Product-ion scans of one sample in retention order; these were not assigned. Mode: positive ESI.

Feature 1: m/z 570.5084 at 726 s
570.510 [100]
568.563 [14]
568.424 [17]
567.402 [10]
554.495 [17]
553.499 [34]
552.492 [88]
534.487 [20]
345.241 [28]
327.153 [11]
299.284 [12]
298.278 [16]
283.281 [14]
262.252 [24]
181.086 [11]
158.971 [11]
123.040 [17]
95.084 [12]

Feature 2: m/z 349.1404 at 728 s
349.141 [100]
347.096 [5]
339.069 [4]
312.274 [4]
283.126 [4]
278.088 [4]
275.083 [5]
207.019 [4]
205.125 [4]
169.069 [6]
165.090 [4]
157.075 [6]
151.147 [4]
138.899 [4]
137.133 [4]
137.092 [4]
133.096 [4]
111.081 [5]

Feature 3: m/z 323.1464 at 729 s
323.151 [100]
321.163 [15]
294.076 [10]
285.113 [11]
282.090 [18]
281.114 [9]
281.074 [41]
269.114 [10]
265.107 [12]
255.061 [18]
253.088 [10]
241.047 [28]
239.072 [20]
213.055 [10]
201.051 [9]
187.036 [9]
181.083 [10]
155.083 [14]

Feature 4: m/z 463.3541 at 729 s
463.354 [100]
461.254 [7]
396.998 [7]
393.217 [7]
355.067 [11]
345.152 [7]
313.277 [8]
221.048 [8]
213.059 [9]
211.090 [7]
209.079 [13]
193.140 [6]
159.027 [7]
152.076 [7]
141.919 [8]
131.071 [6]
109.101 [7]
76.928 [6]

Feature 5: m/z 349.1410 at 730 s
349.142 [100]
347.225 [6]
323.656 [3]
316.087 [3]
294.141 [3]
289.146 [3]
233.015 [3]
205.036 [3]
201.037 [3]
195.076 [4]
193.078 [3]
191.072 [3]
189.056 [3]
185.071 [3]
163.074 [4]
129.068 [3]
125.019 [4]
123.081 [3]

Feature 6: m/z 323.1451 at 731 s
323.145 [100]
321.204 [7]
321.136 [14]
311.124 [7]
299.088 [7]
297.109 [7]
285.114 [22]
282.086 [8]
281.071 [14]
271.095 [10]
243.883 [7]
241.049 [18]
239.076 [12]
229.051 [9]
213.049 [13]
153.074 [6]
128.063 [8]
123.040 [8]

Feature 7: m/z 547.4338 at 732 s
547.432 [100]
545.893 [15]
545.463 [12]
545.406 [11]
545.349 [20]
545.259 [16]
410.309 [13]
398.183 [13]
375.312 [12]
300.805 [11]
289.174 [11]
285.067 [12]
282.237 [11]
237.114 [11]
211.092 [11]
206.166 [11]
152.105 [15]
121.061 [16]

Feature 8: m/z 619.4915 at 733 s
619.491 [100]
617.594 [31]
617.500 [36]
617.425 [16]
616.581 [46]
616.533 [9]
601.434 [8]
473.275 [8]
445.200 [11]
392.357 [8]
375.303 [10]
349.157 [8]
292.200 [10]
280.882 [10]
264.127 [8]
237.112 [11]
184.888 [9]
133.104 [9]

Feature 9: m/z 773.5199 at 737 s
773.518 [100]
771.580 [8]
771.538 [6]
771.413 [7]
770.558 [6]
770.490 [6]
769.667 [7]
519.291 [10]
495.297 [16]
341.313 [7]
269.085 [5]
267.080 [5]
197.015 [6]
181.080 [7]
180.006 [5]
179.003 [11]
164.984 [8]
124.935 [6]

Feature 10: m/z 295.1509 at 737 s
295.150 [100]
293.144 [12]
293.104 [10]
289.881 [8]
286.011 [10]
248.987 [16]
237.109 [43]
235.992 [9]
214.985 [10]
190.095 [11]
189.126 [13]
186.028 [12]
181.081 [12]
180.070 [10]
179.069 [9]
177.085 [11]
137.054 [22]
136.120 [16]

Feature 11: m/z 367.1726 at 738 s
367.168 [100]
365.257 [18]
365.148 [21]
293.136 [27]
292.290 [15]
291.161 [17]
245.149 [19]
237.108 [34]
233.080 [19]
221.079 [15]
197.079 [17]
189.972 [17]
179.148 [17]
179.068 [15]
137.054 [17]
123.038 [41]
97.101 [19]
83.085 [21]

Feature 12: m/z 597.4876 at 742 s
595.595 [32]
595.422 [18]
595.342 [20]
595.291 [32]
594.594 [80]
594.535 [30]
579.527 [23]
534.250 [20]
327.345 [20]
313.276 [26]
311.314 [99]
310.309 [100]
309.161 [18]
237.108 [21]
221.089 [19]
207.098 [27]
151.038 [18]
119.078 [23]

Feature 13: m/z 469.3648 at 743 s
469.365 [100]
467.369 [7]
467.257 [6]
467.219 [8]
462.320 [4]
399.266 [5]
382.016 [5]
343.698 [4]
323.172 [4]
309.140 [5]
291.194 [4]
283.157 [5]
251.124 [4]
211.154 [4]
209.080 [4]
207.100 [4]
153.981 [4]
123.041 [6]

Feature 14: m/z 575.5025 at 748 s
575.497 [100]
573.556 [11]
573.488 [51]
573.366 [18]
573.291 [16]
572.532 [10]
555.514 [10]
349.140 [36]
345.237 [22]
309.319 [12]
296.262 [9]
283.283 [15]
282.274 [10]
281.293 [13]
252.267 [13]
243.177 [13]
119.089 [10]
85.103 [10]

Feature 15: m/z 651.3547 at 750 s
651.351 [100]
649.434 [11]
649.093 [13]
648.498 [24]
648.410 [12]
606.320 [42]
595.278 [14]
594.281 [15]
593.302 [18]
578.295 [12]
549.284 [35]
504.254 [33]
503.241 [57]
479.241 [11]
421.263 [11]
405.195 [13]
317.206 [21]
195.102 [14]

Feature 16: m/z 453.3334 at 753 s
453.334 [100]
451.364 [5]
451.318 [5]
451.255 [8]
450.238 [4]
391.214 [7]
352.180 [4]
270.962 [4]
235.203 [5]
210.031 [4]
188.042 [6]
187.035 [66]
168.199 [4]
137.056 [5]
123.041 [9]
111.115 [5]
111.005 [4]
99.083 [5]

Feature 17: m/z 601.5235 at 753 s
601.520 [100]
599.491 [62]
599.431 [15]
599.273 [9]
411.359 [24]
384.734 [9]
353.201 [15]
345.238 [24]
329.154 [9]
313.176 [9]
297.128 [15]
243.176 [13]
209.080 [11]
194.996 [10]
189.127 [9]
155.115 [9]
123.125 [9]
117.968 [13]

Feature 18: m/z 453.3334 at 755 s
453.335 [100]
451.227 [2]
188.040 [4]
187.036 [48]

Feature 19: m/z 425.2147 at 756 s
425.211 [61]
423.195 [50]
373.305 [12]
295.153 [27]
237.109 [18]
219.136 [13]
205.126 [14]
197.077 [26]
191.108 [20]
187.117 [16]
176.083 [12]
175.110 [12]
165.090 [100]
163.112 [29]
149.090 [13]
135.077 [14]
123.040 [25]
97.101 [11]

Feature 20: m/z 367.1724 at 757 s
367.175 [100]
365.183 [47]
308.264 [15]
256.865 [13]
255.994 [15]
253.143 [33]
252.094 [16]
238.110 [14]
237.113 [46]
235.132 [13]
230.192 [23]
225.109 [16]
195.100 [12]
180.082 [13]
177.089 [15]
137.059 [20]
123.035 [64]
101.069 [13]

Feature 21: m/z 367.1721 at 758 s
367.175 [100]
365.150 [34]
285.060 [15]
282.064 [15]
238.109 [22]
237.110 [60]
234.130 [17]
223.098 [15]
207.107 [17]
202.981 [15]
191.072 [14]
181.082 [19]
179.100 [25]
167.031 [16]
164.065 [18]
137.059 [38]
123.044 [13]
80.948 [23]

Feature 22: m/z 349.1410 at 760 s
349.142 [100]
347.254 [4]
347.150 [6]
311.135 [4]
302.872 [4]
293.143 [6]
291.121 [4]
289.180 [3]
286.816 [3]
283.077 [3]
237.103 [3]
219.094 [3]
198.011 [3]
193.087 [4]
163.152 [3]
135.038 [3]
123.041 [2]
119.085 [3]

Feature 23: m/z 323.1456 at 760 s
323.147 [100]
321.171 [8]
311.127 [6]
297.109 [8]
282.074 [7]
281.086 [18]
279.905 [7]
271.093 [13]
267.119 [8]
261.886 [12]
255.061 [15]
253.080 [12]
243.886 [8]
241.049 [18]
239.069 [6]
227.066 [10]
211.073 [7]
185.057 [6]

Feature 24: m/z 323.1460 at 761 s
323.146 [100]
321.169 [11]
321.133 [16]
299.086 [10]
297.113 [11]
281.076 [40]
271.088 [8]
265.104 [11]
253.083 [15]
241.046 [18]
239.070 [38]
213.054 [13]
211.078 [12]
195.098 [8]
179.071 [9]
155.087 [17]
123.042 [9]
83.011 [12]

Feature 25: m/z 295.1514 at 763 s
295.154 [100]
293.173 [11]
293.137 [9]
279.234 [11]
241.052 [7]
237.114 [24]
226.953 [6]
223.098 [11]
213.054 [7]
213.031 [9]
181.046 [6]
179.064 [13]
175.038 [7]
161.037 [7]
123.040 [6]
123.011 [10]
111.004 [6]
90.974 [6]

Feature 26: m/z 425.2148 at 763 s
425.220 [98]
423.236 [48]
423.196 [66]
363.184 [21]
295.150 [18]
237.112 [48]
223.092 [37]
197.077 [32]
195.101 [22]
191.097 [18]
181.048 [20]
179.111 [17]
165.089 [100]
165.052 [34]
163.109 [19]
163.074 [28]
137.060 [21]
123.038 [28]

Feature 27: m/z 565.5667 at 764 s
565.570 [56]
563.286 [8]
328.340 [5]
327.336 [12]
311.314 [31]
310.310 [100]
309.323 [18]
309.126 [4]
299.306 [25]
283.282 [14]
282.278 [89]
281.293 [23]
197.079 [5]

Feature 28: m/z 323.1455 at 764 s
323.145 [100]
321.180 [10]
311.135 [10]
300.104 [8]
299.089 [11]
297.115 [14]
295.079 [12]
282.119 [8]
281.076 [33]
277.174 [8]
271.098 [10]
263.158 [8]
255.063 [29]
241.048 [13]
239.071 [12]
225.091 [16]
213.057 [7]
185.059 [9]

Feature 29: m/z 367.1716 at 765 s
365.260 [54]
365.159 [100]
305.170 [73]
238.116 [51]
237.108 [92]
195.098 [58]
194.051 [55]
181.079 [71]
179.100 [85]
179.069 [75]
177.090 [50]
165.053 [67]
153.089 [50]
142.091 [46]
140.044 [58]
139.080 [61]
123.036 [85]
107.013 [46]

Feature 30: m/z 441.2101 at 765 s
441.214 [100]
439.232 [61]
315.273 [17]
315.023 [17]
307.156 [21]
279.164 [25]
267.126 [18]
237.112 [27]
209.114 [16]
197.082 [29]
183.063 [28]
181.082 [21]
176.049 [18]
172.089 [18]
140.045 [16]
123.041 [65]
121.062 [17]
109.064 [19]

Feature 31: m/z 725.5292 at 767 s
725.533 [100]
723.531 [9]
723.471 [9]
722.481 [21]
722.343 [8]
709.531 [14]
708.524 [17]
707.527 [45]
685.436 [16]
599.505 [11]
598.495 [13]
597.482 [32]
427.285 [9]
372.255 [9]
371.254 [9]
148.993 [15]
137.059 [10]
95.085 [8]

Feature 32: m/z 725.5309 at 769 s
725.533 [100]
723.495 [18]
722.499 [7]
722.468 [6]
721.816 [5]
708.536 [14]
707.523 [53]
686.447 [5]
685.440 [13]
599.502 [10]
598.497 [7]
597.488 [20]
574.492 [5]
428.278 [5]
427.289 [7]
371.256 [16]
148.996 [8]
81.069 [5]

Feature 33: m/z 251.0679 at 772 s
251.072 [100]
244.977 [25]
240.888 [27]
234.154 [18]
228.947 [18]
205.084 [19]
203.874 [17]
195.134 [27]
179.042 [19]
177.094 [29]
137.131 [23]
123.039 [54]
116.977 [21]
111.080 [21]
109.098 [22]
93.077 [28]
90.973 [19]
82.944 [41]

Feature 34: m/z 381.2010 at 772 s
359.229 [7]
313.144 [100]
271.100 [24]
257.081 [28]
245.074 [6]
235.124 [6]
229.086 [7]
216.041 [6]
215.070 [7]
215.034 [15]
209.075 [10]
206.083 [6]
203.034 [6]
195.099 [9]
181.084 [6]
137.062 [7]
123.043 [8]
121.060 [6]

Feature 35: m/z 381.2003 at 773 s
379.170 [20]
314.142 [25]
313.144 [100]
271.096 [14]
257.080 [21]
253.106 [6]
247.196 [5]
229.083 [7]
215.071 [5]
209.079 [12]
203.034 [7]
193.119 [8]
181.083 [8]
179.106 [8]
177.088 [6]
155.086 [7]
147.041 [6]
137.056 [8]

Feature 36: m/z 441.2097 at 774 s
441.211 [100]
439.231 [51]
439.193 [28]
356.984 [15]
334.113 [14]
327.156 [14]
267.123 [25]
255.135 [16]
245.194 [17]
237.120 [18]
235.131 [21]
223.087 [17]
209.081 [24]
197.113 [18]
165.055 [19]
123.082 [15]
123.039 [19]
97.101 [18]

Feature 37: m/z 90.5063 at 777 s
89.001 [43]
88.504 [26]
88.004 [100]
81.541 [24]
78.998 [24]

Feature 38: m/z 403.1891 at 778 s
403.194 [100]
401.289 [21]
401.216 [21]
401.181 [26]
335.124 [45]
334.108 [18]
237.111 [18]
211.078 [16]
197.079 [16]
196.070 [19]
195.102 [16]
193.084 [26]
175.110 [16]
165.058 [20]
137.061 [17]
119.955 [17]
99.049 [19]
80.946 [34]

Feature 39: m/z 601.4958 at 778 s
601.493 [100]
599.538 [19]
599.465 [12]
599.326 [16]
599.261 [16]
598.329 [18]
401.226 [9]
367.206 [11]
345.241 [20]
343.184 [10]
279.162 [9]
267.154 [8]
266.117 [11]
226.950 [15]
221.119 [9]
193.083 [10]
183.058 [11]
123.040 [11]

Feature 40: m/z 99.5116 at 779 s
98.007 [23]
97.009 [100]
89.003 [24]
88.003 [62]
87.982 [8]
81.049 [10]
79.998 [10]
78.996 [9]

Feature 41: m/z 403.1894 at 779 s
403.191 [100]
401.306 [18]
401.223 [28]
401.165 [14]
361.199 [20]
343.188 [11]
335.125 [27]
334.113 [38]
327.145 [12]
324.123 [11]
298.960 [13]
184.016 [11]
179.070 [20]
169.088 [13]
147.039 [12]
139.060 [12]
132.987 [15]
123.081 [14]

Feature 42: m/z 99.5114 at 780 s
98.008 [37]
97.009 [100]
88.003 [27]
78.998 [10]

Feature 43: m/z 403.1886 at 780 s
401.287 [92]
401.219 [98]
401.178 [83]
335.127 [100]
283.127 [52]
271.115 [36]
229.083 [40]
211.138 [37]
197.114 [47]
193.097 [47]
183.088 [50]
183.069 [58]
171.045 [39]
145.051 [48]
132.008 [36]
123.043 [98]
95.083 [44]
80.944 [36]

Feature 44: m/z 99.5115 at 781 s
98.007 [22]
97.009 [81]
88.004 [100]
79.996 [26]

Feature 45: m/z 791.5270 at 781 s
791.529 [100]
789.612 [49]
789.543 [62]
787.594 [20]
668.538 [23]
667.517 [19]
664.625 [22]
613.446 [18]
532.523 [16]
519.292 [18]
511.291 [26]
411.926 [17]
387.287 [24]
253.103 [17]
197.077 [16]
194.997 [24]
179.149 [15]
175.149 [20]

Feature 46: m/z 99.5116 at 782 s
98.003 [20]
97.955 [11]
97.010 [100]
92.999 [10]
90.003 [15]
89.001 [16]
88.004 [15]
78.998 [29]

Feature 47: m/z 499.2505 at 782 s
499.257 [100]
497.383 [19]
497.281 [53]
497.236 [89]
423.234 [19]
381.221 [22]
341.155 [18]
333.173 [21]
311.147 [20]
305.005 [18]
303.083 [20]
253.142 [24]
237.118 [19]
210.086 [17]
197.083 [21]
187.007 [30]
123.041 [39]
96.089 [19]

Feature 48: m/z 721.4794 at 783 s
721.485 [100]
719.561 [15]
719.490 [38]
718.568 [17]
718.471 [16]
717.549 [21]
704.799 [17]
685.431 [26]
683.419 [16]
599.508 [20]
597.469 [24]
595.476 [35]
547.431 [17]
337.281 [18]
277.215 [16]
237.105 [15]
148.997 [51]
109.100 [23]

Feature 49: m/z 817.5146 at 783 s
817.515 [100]
815.585 [24]
815.503 [15]
813.549 [15]
656.533 [10]
655.538 [13]
592.493 [17]
591.493 [40]
429.091 [19]
356.065 [18]
355.069 [27]
313.270 [11]
299.061 [10]
285.004 [10]
255.116 [11]
240.096 [11]
239.091 [24]
148.998 [12]

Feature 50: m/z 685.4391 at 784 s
685.436 [100]
683.533 [30]
683.471 [50]
683.347 [29]
682.802 [18]
445.382 [24]
353.250 [23]
267.123 [16]
255.119 [19]
252.150 [19]
228.085 [16]
208.032 [18]
175.006 [20]
153.087 [18]
148.998 [21]
137.028 [17]
101.058 [20]
97.100 [18]

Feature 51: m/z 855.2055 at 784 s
855.203 [100]
851.598 [9]
447.115 [4]
445.110 [5]
430.079 [6]
429.095 [6]
373.099 [9]
372.100 [7]
371.099 [18]
361.015 [5]
356.077 [11]
355.069 [12]
299.062 [5]
297.080 [7]
285.006 [8]
283.047 [5]
281.048 [5]
181.085 [7]

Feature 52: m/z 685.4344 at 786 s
685.436 [100]
683.531 [14]
683.433 [10]
683.323 [13]
682.365 [15]
643.015 [13]
449.378 [12]
329.250 [11]
325.163 [17]
315.096 [11]
255.120 [10]
237.105 [18]
233.036 [10]
195.097 [20]
181.082 [13]
123.043 [19]
89.058 [12]
81.069 [11]

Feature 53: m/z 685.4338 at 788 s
685.435 [100]
682.261 [8]
638.131 [8]
630.626 [8]
428.283 [9]
331.262 [9]
313.148 [7]
295.153 [8]
283.107 [8]
259.093 [11]
221.113 [8]
197.078 [12]
183.056 [8]
181.083 [12]
163.108 [8]
159.983 [7]
123.042 [13]
86.090 [9]

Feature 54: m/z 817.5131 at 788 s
817.504 [90]
815.559 [14]
815.522 [18]
815.381 [17]
801.582 [15]
656.544 [31]
655.541 [79]
592.497 [28]
591.495 [100]
495.205 [14]
439.232 [16]
437.201 [15]
356.070 [19]
353.257 [13]
295.153 [14]
209.077 [13]
187.032 [14]
123.040 [14]

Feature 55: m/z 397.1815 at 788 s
397.184 [98]
395.365 [22]
395.204 [100]
395.164 [36]
395.112 [19]
353.161 [22]
337.152 [19]
237.105 [19]
223.026 [18]
211.097 [33]
209.080 [31]
207.101 [26]
201.861 [18]
193.087 [37]
177.089 [28]
165.051 [31]
124.015 [19]
123.040 [27]

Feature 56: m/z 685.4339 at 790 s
685.430 [100]
683.505 [10]
563.348 [8]
558.492 [9]
441.691 [9]
434.187 [9]
395.190 [13]
369.186 [9]
327.152 [9]
311.183 [10]
244.106 [11]
235.139 [9]
209.077 [13]
197.075 [13]
171.116 [8]
135.076 [12]
123.040 [17]
103.037 [8]

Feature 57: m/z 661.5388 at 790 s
661.547 [100]
659.555 [23]
659.520 [23]
659.330 [33]
658.507 [24]
607.388 [17]
503.354 [15]
495.264 [24]
439.208 [23]
332.267 [18]
331.265 [48]
329.156 [27]
313.275 [20]
295.152 [16]
291.859 [19]
281.142 [20]
223.069 [20]
153.052 [24]

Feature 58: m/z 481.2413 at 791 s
481.246 [100]
479.369 [49]
479.258 [84]
479.223 [65]
441.317 [28]
365.161 [33]
311.158 [31]
293.130 [38]
277.142 [28]
270.080 [34]
261.031 [30]
252.070 [50]
251.065 [98]
249.170 [37]
237.108 [68]
181.080 [64]
137.059 [38]
132.990 [28]

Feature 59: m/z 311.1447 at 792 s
309.163 [72]
309.131 [100]
309.099 [30]
292.015 [29]
269.081 [51]
257.075 [65]
251.127 [39]
243.076 [64]
239.186 [27]
237.116 [30]
215.072 [46]
203.030 [29]
202.058 [27]
181.083 [46]
177.168 [28]
163.083 [31]
137.060 [37]
80.946 [43]

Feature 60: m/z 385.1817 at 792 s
385.180 [100]
383.201 [20]
383.167 [33]
327.160 [15]
317.706 [12]
295.116 [13]
255.115 [14]
211.101 [10]
209.083 [10]
195.099 [20]
181.082 [10]
171.104 [11]
169.083 [12]
164.076 [11]
137.061 [20]
134.061 [10]
123.043 [23]
87.977 [10]

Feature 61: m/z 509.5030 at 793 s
509.510 [66]
507.285 [26]
507.203 [17]
381.186 [17]
310.307 [37]
299.304 [18]
283.281 [24]
282.274 [71]
281.300 [46]
281.081 [55]
271.277 [38]
255.244 [24]
254.249 [100]
243.246 [18]
226.218 [43]
221.075 [16]
207.203 [17]
123.041 [45]

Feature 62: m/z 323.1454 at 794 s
323.147 [100]
321.208 [7]
321.170 [11]
321.130 [9]
297.111 [6]
285.110 [9]
282.085 [7]
281.080 [28]
268.109 [3]
261.893 [13]
255.064 [7]
253.093 [4]
211.072 [6]
201.126 [6]
191.175 [4]
183.078 [5]
129.090 [3]
128.060 [6]

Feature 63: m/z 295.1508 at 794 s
295.155 [100]
293.262 [10]
293.139 [33]
252.932 [9]
241.087 [14]
238.123 [11]
237.130 [17]
237.106 [29]
195.102 [22]
181.090 [36]
179.102 [10]
179.062 [19]
158.960 [18]
153.059 [12]
137.059 [11]
123.041 [50]
90.977 [9]
80.948 [18]

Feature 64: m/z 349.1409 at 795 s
349.142 [100]
347.243 [4]
347.222 [4]
347.181 [13]
309.026 [3]
305.167 [3]
293.204 [3]
293.138 [3]
291.144 [5]
251.093 [5]
237.106 [3]
226.867 [3]
223.097 [4]
199.005 [4]
179.068 [3]
163.067 [3]
123.038 [8]
115.073 [3]

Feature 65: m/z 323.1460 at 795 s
323.143 [100]
321.171 [11]
321.128 [10]
299.093 [12]
297.112 [21]
285.106 [12]
282.075 [16]
281.080 [44]
243.880 [9]
241.046 [15]
239.070 [17]
237.093 [8]
235.120 [8]
229.043 [8]
211.078 [7]
183.061 [8]
179.107 [8]
168.057 [7]

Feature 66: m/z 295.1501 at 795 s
295.153 [100]
293.174 [24]
293.137 [12]
277.106 [7]
237.114 [25]
235.131 [10]
233.863 [10]
226.960 [14]
221.114 [11]
213.052 [10]
195.098 [8]
179.069 [26]
175.041 [8]
158.961 [7]
139.002 [7]
123.079 [13]
123.040 [8]
111.114 [11]

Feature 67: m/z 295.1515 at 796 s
295.153 [100]
293.172 [18]
293.138 [8]
293.104 [8]
277.333 [4]
270.085 [4]
237.108 [7]
236.124 [6]
235.134 [15]
225.039 [4]
223.123 [9]
195.093 [11]
185.055 [5]
179.066 [9]
167.103 [4]
162.997 [5]
159.112 [6]
116.966 [5]

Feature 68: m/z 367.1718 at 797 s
367.168 [100]
365.270 [18]
365.197 [21]
365.159 [29]
319.196 [15]
289.134 [15]
237.110 [40]
225.074 [18]
209.080 [22]
197.076 [11]
164.078 [11]
163.932 [11]
156.078 [11]
153.090 [11]
151.069 [12]
139.034 [11]
123.042 [38]
83.084 [13]

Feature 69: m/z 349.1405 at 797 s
349.142 [100]
347.260 [11]
347.212 [9]
292.205 [5]
291.119 [6]
277.138 [5]
266.296 [6]
264.207 [6]
260.098 [5]
243.062 [5]
237.133 [5]
235.129 [9]
193.079 [8]
181.089 [7]
115.072 [6]
111.038 [5]
109.106 [5]
108.043 [5]

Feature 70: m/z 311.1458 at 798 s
309.208 [25]
309.170 [40]
309.129 [100]
285.142 [28]
251.128 [59]
244.070 [29]
243.058 [31]
237.110 [58]
221.085 [26]
211.126 [26]
187.042 [30]
181.084 [59]
173.067 [26]
167.103 [25]
163.074 [30]
155.135 [24]
138.071 [44]
113.989 [25]

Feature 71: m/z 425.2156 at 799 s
425.220 [100]
423.345 [20]
423.270 [17]
423.203 [77]
363.178 [20]
341.161 [14]
307.152 [26]
291.156 [13]
237.110 [36]
235.105 [17]
223.099 [18]
194.081 [14]
181.087 [18]
181.049 [14]
173.134 [22]
153.095 [18]
125.024 [19]
123.039 [36]

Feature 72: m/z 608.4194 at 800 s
608.420 [100]
606.298 [5]
605.506 [2]
605.327 [3]
605.279 [2]
549.526 [3]
482.312 [3]
409.222 [3]
361.216 [2]
349.143 [12]
324.283 [3]
301.067 [4]
285.127 [3]
253.108 [3]
195.094 [3]
179.071 [3]
137.056 [4]
123.044 [3]

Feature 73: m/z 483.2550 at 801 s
483.253 [100]
481.248 [65]
480.228 [15]
441.110 [12]
350.161 [13]
345.237 [18]
311.179 [12]
306.991 [11]
251.066 [16]
249.092 [12]
237.110 [33]
209.084 [15]
207.105 [14]
181.082 [30]
177.087 [16]
164.077 [11]
123.042 [30]
81.068 [12]

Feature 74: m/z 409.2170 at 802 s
409.220 [100]
407.242 [38]
407.208 [38]
407.149 [12]
361.133 [9]
337.119 [9]
283.119 [10]
237.147 [18]
237.109 [14]
236.092 [10]
235.128 [14]
225.075 [11]
223.099 [11]
204.079 [12]
179.068 [13]
138.021 [11]
123.043 [20]
109.063 [9]

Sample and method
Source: Citrus sinensis
Mass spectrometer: maXis 4G
Study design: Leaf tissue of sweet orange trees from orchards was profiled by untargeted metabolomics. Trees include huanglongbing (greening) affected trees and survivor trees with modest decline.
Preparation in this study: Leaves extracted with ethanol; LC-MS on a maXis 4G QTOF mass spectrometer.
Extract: ethanol
Method: maXis 4G LC-MS
Material: leaf
Dataset: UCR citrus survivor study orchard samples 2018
